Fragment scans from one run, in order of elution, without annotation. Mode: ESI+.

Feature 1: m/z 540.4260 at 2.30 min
540.427 [183] / 523.401 [102] / 470.333 [293] / 453.313 [116] / 449.339 [218] / 413.267 [1000]
301.142 [81] / 271.113 [92] / 253.103 [84] / 191.107 [105]

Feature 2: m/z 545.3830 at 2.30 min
545.385 [577] / 540.440 [149] / 540.411 [252] / 523.401 [235] / 470.332 [310] / 453.307 [189]
449.343 [263] / 413.268 [1000] / 391.289 [153] / 191.105 [170]

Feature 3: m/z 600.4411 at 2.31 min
600.449 [1000] / 545.377 [971] / 540.435 [385] / 523.405 [197] / 470.330 [283] / 453.349 [111]
449.335 [184] / 425.318 [116] / 415.247 [132] / 413.269 [960]

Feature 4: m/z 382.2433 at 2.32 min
359.374 [40] / 359.203 [171] / 342.372 [1000] / 301.141 [167] / 115.074 [47] / 87.043 [44]

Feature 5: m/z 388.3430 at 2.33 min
382.279 [115] / 382.237 [129] / 371.314 [656] / 359.201 [193] / 342.372 [1000] / 301.141 [161]
259.191 [147] / 241.180 [139] / 147.065 [289] / 129.054 [455]

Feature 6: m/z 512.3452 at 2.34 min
512.343 [844] / 442.339 [887] / 429.241 [295] / 425.312 [1000] / 407.256 [121] / 371.317 [359]
342.375 [320] / 327.291 [112] / 327.206 [149] / 175.132 [166]

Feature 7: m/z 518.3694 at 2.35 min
518.364 [486] / 512.416 [706] / 512.342 [1000] / 442.339 [605] / 441.319 [270] / 425.311 [655]
381.296 [938] / 371.317 [177] / 342.374 [185] / 159.063 [905]

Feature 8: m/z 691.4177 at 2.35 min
691.417 [210] / 518.371 [271] / 512.414 [136] / 512.344 [200] / 441.321 [122] / 425.307 [150]
413.265 [1000] / 381.300 [348] / 301.139 [360] / 159.064 [193]

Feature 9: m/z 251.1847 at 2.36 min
220.972 [81] / 177.052 [72] / 175.128 [180] / 149.059 [133] / 149.024 [521] / 121.034 [165]
121.023 [45] / 59.052 [1000] / 57.077 [82] / 57.038 [154]

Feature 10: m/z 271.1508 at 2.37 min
271.151 [1000] / 261.134 [163] / 261.110 [314] / 251.197 [206] / 251.179 [225] / 251.117 [68]
221.084 [86] / 205.126 [83] / 195.016 [201] / 149.023 [261]

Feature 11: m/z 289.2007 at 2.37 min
280.910 [71] / 271.154 [1000] / 271.112 [151] / 261.184 [159] / 261.136 [171] / 261.129 [80]
251.240 [67] / 251.179 [134] / 251.038 [112] / 219.073 [62]

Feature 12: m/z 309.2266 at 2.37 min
289.171 [383] / 289.121 [215] / 271.148 [1000] / 271.113 [348] / 261.108 [546] / 251.239 [178]
251.185 [402] / 84.082 [207] / 59.062 [151] / 59.052 [355]

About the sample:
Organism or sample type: Mus musculus
Sample: run type: standard; material: lipid standards; method: QTOF positive mode
Data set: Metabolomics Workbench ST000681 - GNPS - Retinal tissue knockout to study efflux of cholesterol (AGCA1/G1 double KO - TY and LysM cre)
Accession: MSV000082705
